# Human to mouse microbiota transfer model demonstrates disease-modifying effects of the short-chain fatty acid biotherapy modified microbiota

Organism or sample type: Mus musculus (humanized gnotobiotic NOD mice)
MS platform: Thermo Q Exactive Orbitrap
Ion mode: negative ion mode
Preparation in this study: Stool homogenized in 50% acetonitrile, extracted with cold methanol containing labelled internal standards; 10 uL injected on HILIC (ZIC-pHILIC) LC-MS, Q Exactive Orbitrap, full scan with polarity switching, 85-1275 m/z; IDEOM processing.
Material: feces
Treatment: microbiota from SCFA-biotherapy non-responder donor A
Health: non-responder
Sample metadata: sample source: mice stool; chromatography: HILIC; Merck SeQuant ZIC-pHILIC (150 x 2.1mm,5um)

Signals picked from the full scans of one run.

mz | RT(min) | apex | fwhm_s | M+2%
87.0087 | 10.91 | 3.6e5 | 18 | -
343.1025 | 10.91 | 3.4e5 | 30 | -
259.1179 | 10.91 | 3.1e5 | 16 | -
231.0874 | 10.91 | 3.1e5 | 19 | -
194.0932 | 10.93 | 1.3e6 | 14 | -
365.0987 | 10.93 | 6.9e5 | 13 | -
171.1024 | 10.93 | 6.5e5 | 74 | -
396.1289 | 10.93 | 4.6e5 | 24 | -
199.0722 | 10.93 | 3.5e5 | 20 | -
147.0664 | 10.93 | 3.2e5 | 9 | -
89.0242 | 10.94 | 7.7e5 | 19 | -
341.0873 | 10.94 | 6.1e5 | 33 | -
351.1560 | 10.94 | 4.6e5 | 28 | -
327.0703 | 10.94 | 3.9e5 | 67 | -
253.1192 | 10.94 | 2.8e5 | 32 | -
298.1055 | 10.94 | 2.7e5 | 14 | -
323.0771 | 10.96 | 1.2e6 | 19 | -
267.0970 | 10.96 | 8.3e5 | 30 | -
309.1451 | 10.96 | 3.2e5 | 17 | -
270.1103 | 10.96 | 2.9e5 | 15 | -
395.0968 | 10.96 | 2.3e5 | 5 | -
299.1367 | 10.97 | 1.7e6 | 13 | -
175.0246 | 10.97 | 8.5e5 | 15 | -
173.0453 | 10.97 | 3.1e5 | 22 | -
384.1292 | 10.97 | 3.0e5 | 9 | -
256.0940 | 10.99 | 1.1e6 | 32 | -
397.1608 | 10.99 | 9.8e5 | 28 | -
325.1149 | 10.99 | 6.7e5 | 19 | -
279.0971 | 10.99 | 6.1e5 | 26 | -
277.2170 | 10.99 | 3.9e5 | 88 | -
174.0407 | 10.99 | 3.3e5 | 19 | -
134.0472 | 10.99 | 2.5e5 | 19 | -
563.1398 | 11.00 | 2.4e6 | 28 | -
154.0510 | 11.00 | 8.2e5 | 32 | -
254.1033 | 11.00 | 7.9e5 | 28 | -
131.0906 | 11.00 | 7.6e5 | 13 | -
261.0616 | 11.00 | 6.5e5 | 23 | -
120.0503 | 11.00 | 6.2e5 | 13 | -
181.0870 | 11.00 | 4.8e5 | 15 | -
333.1300 | 11.00 | 4.3e5 | 23 | -
177.0668 | 11.00 | 4.0e5 | 15 | -
429.1984 | 11.00 | 3.4e5 | 21 | -
314.0873 | 11.00 | 3.0e5 | 25 | -
213.0878 | 11.00 | 2.5e5 | 15 | -
176.0562 | 11.02 | 1.1e6 | 28 | -
283.0935 | 11.02 | 4.9e5 | 17 | -
144.0301 | 11.02 | 4.0e5 | 15 | -
236.0550 | 11.02 | 3.1e5 | 18 | -
130.0508 | 11.02 | 3.1e5 | 32 | -
251.0230 | 11.02 | 2.6e5 | 15 | -
237.1242 | 11.02 | 2.4e5 | 71 | -
255.0872 | 11.04 | 4.6e5 | 38 | -
148.0627 | 11.04 | 3.5e5 | 19 | -
515.1541 | 11.04 | 2.5e5 | 11 | -
213.0516 | 11.04 | 2.3e5 | 14 | -
137.1044 | 11.05 | 2.0e6 | 21 | -
276.0731 | 11.07 | 7.7e5 | 22 | -
212.0672 | 11.07 | 3.7e5 | 25 | -
232.0543 | 11.07 | 3.6e5 | 15 | -
413.1073 | 11.07 | 3.2e5 | 70 | -
129.0192 | 11.07 | 2.9e5 | 16 | -
181.0599 | 11.07 | 2.8e5 | 27 | -
229.1083 | 11.07 | 2.5e5 | 21 | -
360.1427 | 11.08 | 9.1e5 | 22 | -
171.0774 | 11.08 | 3.8e5 | 15 | -
208.0609 | 11.08 | 2.5e5 | 15 | -
275.1129 | 11.08 | 2.4e5 | 9 | -
206.0129 | 11.08 | 2.3e5 | 10 | -
307.1041 | 11.10 | 9.8e5 | 78 | -
225.0378 | 11.10 | 5.3e5 | 16 | -
411.1352 | 11.10 | 3.3e5 | 55 | -
250.0381 | 11.10 | 3.0e5 | 25 | -
204.0301 | 11.11 | 1.5e6 | 15 | -
304.1037 | 11.11 | 1.4e6 | 56 | -
281.0660 | 11.11 | 2.6e5 | 19 | -
283.1302 | 11.11 | 2.5e5 | 18 | -
352.0490 | 11.11 | 2.4e5 | 11 | -
240.0969 | 11.11 | 2.4e5 | 17 | -
174.0771 | 11.13 | 2.4e6 | 15 | -
164.5615 | 11.13 | 3.2e5 | 12 | -
394.1613 | 11.13 | 2.5e5 | 27 | -
313.0912 | 11.13 | 2.4e5 | 15 | -
431.1185 | 11.14 | 6.7e5 | 37 | -
285.0613 | 11.14 | 5.4e5 | 24 | -
310.1106 | 11.14 | 4.4e5 | 14 | -
339.1184 | 11.14 | 4.3e5 | 23 | -
261.1345 | 11.14 | 4.1e5 | 13 | -
277.1287 | 11.14 | 3.9e5 | 24 | -
338.1098 | 11.14 | 3.2e5 | 15 | -
159.0665 | 11.14 | 2.6e5 | 28 | -
261.0856 | 11.14 | 2.5e5 | 17 | -
311.0761 | 11.14 | 2.5e5 | 56 | -
303.1199 | 11.14 | 2.3e5 | 11 | -
182.0570 | 11.16 | 2.0e6 | 25 | -
89.0241 | 11.16 | 1.5e6 | 12 | -
245.1140 | 11.16 | 1.1e6 | 29 | -
260.0769 | 11.16 | 1.1e6 | 32 | -
332.0776 | 11.16 | 9.5e5 | 16 | -
288.0814 | 11.16 | 5.2e5 | 27 | -
593.1490 | 11.16 | 4.9e5 | 18 | -
234.0518 | 11.16 | 4.6e5 | 14 | -
275.1251 | 11.16 | 3.0e5 | 39 | -
145.0618 | 11.16 | 2.7e5 | 31 | -
351.1230 | 11.16 | 2.3e5 | 35 | -
116.0716 | 11.17 | 1.8e6 | 16 | -
239.1036 | 11.17 | 1.8e6 | 17 | -
273.0615 | 11.17 | 1.4e6 | 30 | -
137.0355 | 11.17 | 1.1e6 | 22 | -
219.0510 | 11.17 | 1.1e6 | 28 | -
197.0930 | 11.17 | 8.2e5 | 25 | -
291.0721 | 11.17 | 7.3e5 | 20 | -
172.0979 | 11.17 | 4.6e5 | 39 | -
184.0250 | 11.17 | 4.1e5 | 17 | -
323.1233 | 11.17 | 3.3e5 | 19 | -
289.1281 | 11.17 | 2.9e5 | 15 | -
513.1378 | 11.17 | 2.7e5 | 15 | -
218.0665 | 11.19 | 8.4e5 | 37 | -
325.0976 | 11.19 | 5.6e5 | 16 | -
261.0981 | 11.19 | 2.9e5 | 33 | -
468.1493 | 11.19 | 2.9e5 | 19 | -
432.1180 | 11.19 | 2.7e5 | 14 | -
402.1398 | 11.19 | 2.4e5 | 24 | -
317.0862 | 11.19 | 2.3e5 | 15 | -
395.0970 | 11.19 | 2.3e5 | 32 | -
167.0018 | 11.20 | 9.9e5 | 14 | -
578.2186 | 11.20 | 5.1e5 | 17 | -
428.1419 | 11.20 | 4.3e5 | 39 | -
295.1296 | 11.20 | 4.0e5 | 26 | -
123.0558 | 11.20 | 3.7e5 | 13 | -
136.0402 | 11.20 | 3.6e5 | 24 | -
117.0192 | 11.20 | 3.3e5 | 33 | -
330.1310 | 11.20 | 2.8e5 | 12 | -
172.0251 | 11.20 | 2.5e5 | 36 | -
326.1235 | 11.20 | 2.5e5 | 16 | -
89.0242 | 11.22 | 1.3e6 | 12 | -
179.0824 | 11.22 | 1.1e6 | 17 | -
191.0825 | 11.22 | 9.9e5 | 16 | -
284.0444 | 11.22 | 8.4e5 | 15 | -
296.0999 | 11.22 | 5.5e5 | 21 | -
427.1386 | 11.22 | 4.6e5 | 12 | -
391.1237 | 11.22 | 3.6e5 | 36 | -
113.0607 | 11.22 | 3.0e5 | 22 | -
202.0178 | 11.23 | 2.2e6 | 14 | -
269.1143 | 11.23 | 1.1e6 | 23 | -
197.0124 | 11.23 | 7.8e5 | 15 | -
158.0282 | 11.23 | 3.8e5 | 15 | -
219.0985 | 11.23 | 3.3e5 | 41 | -
243.0614 | 11.23 | 2.8e5 | 15 | -
189.0334 | 11.23 | 2.5e5 | 18 | -
272.1130 | 11.23 | 2.4e5 | 34 | -
157.0505 | 11.25 | 2.3e6 | 25 | -
189.0880 | 11.25 | 1.1e6 | 26 | -
446.1776 | 11.25 | 7.7e5 | 15 | -
579.2217 | 11.25 | 2.5e5 | 11 | -
165.0767 | 11.26 | 2.1e6 | 15 | -
421.1349 | 11.26 | 1.6e6 | 31 | -
319.0607 | 11.26 | 1.1e6 | 17 | -
217.1190 | 11.26 | 2.9e5 | 17 | -
315.0707 | 11.26 | 2.7e5 | 22 | -
161.0819 | 11.26 | 2.6e5 | 21 | -
319.0820 | 11.28 | 1.7e6 | 16 | -
300.1209 | 11.28 | 1.4e6 | 32 | -
93.0451 | 11.28 | 7.7e5 | 11 | -
281.1142 | 11.28 | 7.6e5 | 31 | -
320.1724 | 11.28 | 3.8e5 | 21 | -
382.1358 | 11.28 | 2.6e5 | 44 | -
188.0562 | 11.29 | 5.1e5 | 36 | -
214.0830 | 11.29 | 4.0e5 | 35 | -
385.0811 | 11.29 | 2.7e5 | 12 | -
359.0970 | 11.29 | 2.7e5 | 42 | -
366.1387 | 11.29 | 2.6e5 | 30 | -
156.0778 | 11.29 | 2.5e5 | 13 | -
306.0912 | 11.29 | 2.4e5 | 29 | -
210.0770 | 11.31 | 1.1e6 | 15 | -
449.1294 | 11.31 | 8.6e5 | 32 | -
180.0278 | 11.31 | 6.3e5 | 20 | -
159.0375 | 11.31 | 5.1e5 | 20 | -
152.0354 | 11.31 | 2.6e5 | 13 | -
253.0929 | 11.32 | 2.0e6 | 20 | -
176.0021 | 11.32 | 4.5e5 | 14 | -
150.0558 | 11.32 | 4.5e5 | 16 | -
220.0204 | 11.32 | 2.5e5 | 14 | -
242.0278 | 11.32 | 2.4e5 | 13 | -
258.0979 | 11.34 | 9.4e5 | 33 | -
355.1021 | 11.34 | 6.4e5 | 23 | -
294.0599 | 11.34 | 3.4e5 | 26 | -
347.0960 | 11.34 | 2.7e5 | 50 | -
266.0661 | 11.34 | 2.4e5 | 48 | -
350.1205 | 11.35 | 1.1e6 | 33 | -
320.0991 | 11.35 | 1.1e6 | 32 | -
292.1664 | 11.35 | 6.3e5 | 14 | -
281.0887 | 11.35 | 5.9e5 | 29 | -
365.1344 | 11.35 | 5.6e5 | 22 | -
399.1762 | 11.35 | 4.8e5 | 16 | -
171.0662 | 11.35 | 3.5e5 | 36 | -
201.0516 | 11.37 | 1.9e6 | 16 | -
262.0720 | 11.37 | 8.0e5 | 17 | -
230.1030 | 11.37 | 3.9e5 | 40 | -
153.0191 | 11.37 | 3.9e5 | 18 | -
329.0858 | 11.37 | 3.2e5 | 43 | -
358.1141 | 11.37 | 2.6e5 | 25 | -
467.1385 | 11.37 | 2.5e5 | 29 | -
282.0290 | 11.38 | 6.8e5 | 13 | -
154.0573 | 11.40 | 3.8e5 | 11 | -
156.0494 | 11.40 | 2.9e5 | 15 | -
399.1508 | 11.40 | 2.4e5 | 11 | -
359.2296 | 11.41 | 3.8e5 | 23 | -
259.1662 | 11.41 | 3.6e5 | 15 | -
187.0247 | 11.41 | 3.6e5 | 30 | -
278.1243 | 11.43 | 8.8e5 | 42 | -
168.0665 | 11.43 | 3.2e5 | 26 | -
273.0971 | 11.43 | 2.9e5 | 26 | -
408.1156 | 11.45 | 1.5e6 | 18 | -
292.1054 | 11.45 | 1.3e6 | 36 | -
171.0522 | 11.45 | 1.1e6 | 14 | -
111.0199 | 11.45 | 5.6e5 | 14 | -
284.0620 | 11.45 | 3.6e5 | 16 | -
349.1142 | 11.45 | 3.5e5 | 19 | -
357.2252 | 11.45 | 3.3e5 | 26 | -
177.0283 | 11.45 | 2.6e5 | 10 | -
239.0923 | 11.46 | 2.0e6 | 44 | -
329.2192 | 11.46 | 7.7e5 | 38 | -
185.0931 | 11.46 | 5.2e5 | 21 | -
184.0727 | 11.46 | 4.6e5 | 16 | -
193.0345 | 11.46 | 4.4e5 | 15 | -
219.0874 | 11.46 | 3.6e5 | 41 | -
128.0465 | 11.46 | 3.2e5 | 14 | -
389.1728 | 11.48 | 6.1e5 | 18 | -
273.1337 | 11.48 | 4.4e5 | 15 | -
280.0936 | 11.48 | 3.0e5 | 43 | -
188.0928 | 11.48 | 2.5e5 | 48 | -
266.0894 | 11.49 | 8.5e5 | 19 | -
361.1263 | 11.49 | 4.2e5 | 12 | -
236.0233 | 11.49 | 3.6e5 | 11 | -
386.0919 | 11.49 | 3.5e5 | 17 | -
586.3192 | 11.49 | 3.1e5 | 15 | -
125.0243 | 11.51 | 4.2e5 | 66 | -
336.1056 | 11.51 | 3.3e5 | 15 | -
146.9659 | 11.51 | 3.2e5 | 16 | -
430.0976 | 11.51 | 3.0e5 | 18 | -
227.0671 | 11.51 | 2.7e5 | 16 | -
209.0124 | 11.52 | 8.8e5 | 28 | -
267.0479 | 11.52 | 7.8e5 | 16 | -
432.1503 | 11.52 | 6.4e5 | 57 | -
204.0872 | 11.54 | 6.5e5 | 53 | -
150.0418 | 11.54 | 4.8e5 | 19 | -
297.1089 | 11.54 | 2.5e5 | 44 | -
175.0611 | 11.55 | 1.1e6 | 53 | -
172.0615 | 11.55 | 1.1e6 | 18 | -
292.0497 | 11.55 | 8.4e5 | 16 | -
353.0846 | 11.55 | 3.6e5 | 19 | -
349.0897 | 11.55 | 3.6e5 | 26 | -
325.1531 | 11.55 | 3.5e5 | 36 | -
239.0674 | 11.55 | 3.1e5 | 17 | -
316.0879 | 11.55 | 2.9e5 | 15 | -
162.0489 | 11.55 | 2.4e5 | 25 | -
174.0601 | 11.55 | 2.3e5 | 11 | -
514.3242 | 11.57 | 2.2e6 | 26 | 8
186.0768 | 11.57 | 5.4e5 | 76 | -
238.0953 | 11.57 | 3.5e5 | 19 | -
223.0459 | 11.57 | 2.9e5 | 17 | -
213.0881 | 11.57 | 2.7e5 | 18 | -
741.4940 | 11.57 | 2.5e5 | 25 | -
313.1045 | 11.58 | 6.9e5 | 16 | -
203.0132 | 11.58 | 2.8e5 | 13 | -
415.1733 | 11.58 | 2.6e5 | 23 | -
259.1299 | 11.60 | 2.1e6 | 21 | -
199.0247 | 11.60 | 7.0e5 | 20 | -
184.0978 | 11.60 | 3.9e5 | 17 | -
222.0693 | 11.60 | 3.7e5 | 22 | -
121.0294 | 11.60 | 2.8e5 | 26 | -
216.1134 | 11.61 | 2.3e6 | 16 | -
343.1626 | 11.61 | 1.3e6 | 19 | -
171.0411 | 11.61 | 8.9e5 | 23 | -
225.0645 | 11.61 | 4.4e5 | 19 | -
276.0485 | 11.61 | 4.2e5 | 25 | -
368.0816 | 11.61 | 3.0e5 | 18 | -
369.1660 | 11.61 | 2.8e5 | 49 | -
203.0827 | 11.63 | 2.4e6 | 17 | -
410.1314 | 11.63 | 1.3e6 | 50 | -
216.0597 | 11.63 | 4.8e5 | 20 | -
202.1196 | 11.63 | 4.2e5 | 16 | -
360.1289 | 11.63 | 3.3e5 | 43 | -
355.2346 | 11.63 | 2.6e5 | 24 | -
256.1666 | 11.63 | 2.5e5 | 15 | -
402.1405 | 11.63 | 2.3e5 | 15 | -
253.0354 | 11.64 | 2.1e6 | 15 | -
288.1084 | 11.64 | 1.3e6 | 81 | -
147.0298 | 11.64 | 1.0e6 | 15 | -
197.0454 | 11.64 | 9.2e5 | 24 | -
187.1087 | 11.64 | 8.0e5 | 15 | -
740.4925 | 11.64 | 4.6e5 | 26 | -
268.0942 | 11.64 | 2.7e5 | 19 | -
223.0281 | 11.64 | 2.6e5 | 15 | -
283.0784 | 11.66 | 1.3e6 | 15 | -
275.0892 | 11.66 | 4.3e5 | 41 | -
198.0882 | 11.66 | 3.4e5 | 19 | -
343.2094 | 11.66 | 2.7e5 | 31 | -
223.0719 | 11.66 | 2.4e5 | 25 | -
385.1099 | 11.67 | 4.7e5 | 20 | -
228.0514 | 11.67 | 3.0e5 | 40 | -
282.0974 | 11.67 | 2.8e5 | 53 | -
391.1329 | 11.67 | 2.3e5 | 13 | -
193.0715 | 11.69 | 1.5e6 | 33 | -
129.0192 | 11.69 | 7.1e5 | 18 | -
249.1090 | 11.69 | 2.6e5 | 11 | -
321.0613 | 11.70 | 5.4e5 | 20 | -
256.0592 | 11.72 | 3.5e5 | 15 | -
306.1194 | 11.73 | 1.0e6 | 76 | -
167.0349 | 11.73 | 6.8e5 | 15 | -
272.0898 | 11.73 | 5.4e5 | 22 | -
414.1387 | 11.75 | 6.4e5 | 31 | -
164.0351 | 11.75 | 3.7e5 | 17 | -
339.1924 | 11.75 | 3.1e5 | 16 | -
287.0958 | 11.75 | 2.6e5 | 15 | -
153.0391 | 11.76 | 1.6e6 | 19 | -
311.0991 | 11.76 | 3.9e5 | 31 | -
372.1287 | 11.76 | 3.8e5 | 26 | -
378.1403 | 11.76 | 3.4e5 | 45 | -
330.1184 | 11.76 | 2.7e5 | 36 | -
267.0721 | 11.78 | 2.5e6 | 17 | -
307.0855 | 11.78 | 1.9e6 | 16 | -
225.0990 | 11.78 | 1.1e6 | 17 | -
322.1155 | 11.78 | 1.1e6 | 23 | -
269.0783 | 11.78 | 5.6e5 | 14 | -
416.2140 | 11.78 | 3.3e5 | 14 | -
511.1782 | 11.78 | 3.2e5 | 25 | -
257.1254 | 11.78 | 2.8e5 | 16 | -
430.1342 | 11.78 | 2.8e5 | 60 | -
339.1188 | 11.78 | 2.5e5 | 18 | -
318.0829 | 11.79 | 2.5e6 | 20 | -
133.0505 | 11.79 | 1.4e6 | 28 | -
151.0260 | 11.79 | 8.7e5 | 15 | -
211.0280 | 11.79 | 8.1e5 | 15 | -
211.0612 | 11.79 | 3.6e5 | 104 | -
320.0778 | 11.79 | 3.2e5 | 15 | -
296.1231 | 11.79 | 3.2e5 | 20 | -
264.0604 | 11.79 | 3.1e5 | 21 | -
350.1086 | 11.79 | 2.5e5 | 9 | -
289.0562 | 11.81 | 3.3e5 | 46 | -
116.0352 | 11.81 | 2.8e5 | 32 | -
153.5408 | 11.81 | 2.7e5 | 15 | -
450.1609 | 11.81 | 2.6e5 | 20 | -
211.0722 | 11.82 | 3.8e5 | 23 | -
141.0556 | 11.82 | 3.2e5 | 20 | -
298.0914 | 11.82 | 3.1e5 | 52 | -
242.0780 | 11.84 | 2.1e6 | 25 | -
189.0403 | 11.84 | 4.2e5 | 16 | -
349.1612 | 11.84 | 3.2e5 | 9 | -
251.0560 | 11.84 | 2.4e5 | 62 | -
217.0356 | 11.86 | 3.7e5 | 28 | -
453.1501 | 11.87 | 4.8e5 | 23 | -
174.0407 | 11.87 | 3.2e5 | 29 | -
290.0340 | 11.87 | 3.0e5 | 5 | -
358.0918 | 11.87 | 3.0e5 | 24 | -
677.4944 | 11.87 | 2.5e5 | 8 | -
220.0394 | 11.89 | 1.0e6 | 15 | -
319.1152 | 11.89 | 7.1e5 | 20 | -
329.1474 | 11.89 | 5.3e5 | 19 | -
346.1619 | 11.89 | 3.7e5 | 58 | -
323.1200 | 11.89 | 3.0e5 | 20 | -
384.1296 | 11.89 | 2.8e5 | 20 | -
216.0509 | 11.89 | 2.7e5 | 44 | -
317.1351 | 11.89 | 2.4e5 | 38 | -
356.0977 | 11.89 | 2.3e5 | 13 | -
613.2067 | 11.90 | 3.0e5 | 26 | -
277.0384 | 11.90 | 2.8e5 | 13 | -
257.1025 | 11.90 | 2.8e5 | 86 | -
577.1880 | 11.90 | 2.6e5 | 21 | -
207.0874 | 11.90 | 2.5e5 | 25 | -
347.1113 | 11.92 | 5.3e5 | 19 | -
396.1285 | 11.92 | 2.4e5 | 15 | -
444.2455 | 11.92 | 2.4e5 | 18 | -
292.0910 | 11.93 | 1.1e6 | 32 | -
240.0874 | 11.93 | 6.6e5 | 54 | -
258.1092 | 11.93 | 4.9e5 | 39 | -
373.1728 | 11.93 | 3.9e5 | 67 | -
256.1188 | 11.93 | 3.5e5 | 18 | -
345.1091 | 11.93 | 3.2e5 | 32 | -
564.1427 | 11.93 | 2.6e5 | 23 | -
299.1249 | 11.93 | 2.5e5 | 27 | -
188.0394 | 11.93 | 2.5e5 | 14 | -
317.0812 | 11.95 | 1.9e6 | 16 | -
300.1205 | 11.95 | 1.1e6 | 15 | -
374.0703 | 11.95 | 4.7e5 | 17 | -
250.0389 | 11.95 | 4.7e5 | 14 | -
252.0490 | 11.95 | 3.8e5 | 44 | -
368.0983 | 11.95 | 2.8e5 | 16 | -
119.0501 | 11.95 | 2.7e5 | 12 | -
146.0822 | 11.95 | 2.6e5 | 36 | -
425.1674 | 11.96 | 8.6e5 | 19 | -
308.9966 | 11.96 | 3.9e5 | 14 | -
295.1294 | 11.96 | 2.3e5 | 9 | -
234.0380 | 11.98 | 8.0e5 | 25 | -
243.0256 | 11.98 | 6.3e5 | 15 | -
158.0370 | 11.98 | 3.3e5 | 14 | -
447.1512 | 11.98 | 2.4e5 | 8 | -
227.0666 | 11.98 | 2.3e5 | 22 | -
251.0772 | 11.99 | 2.2e6 | 35 | -
232.0284 | 11.99 | 4.7e5 | 16 | -
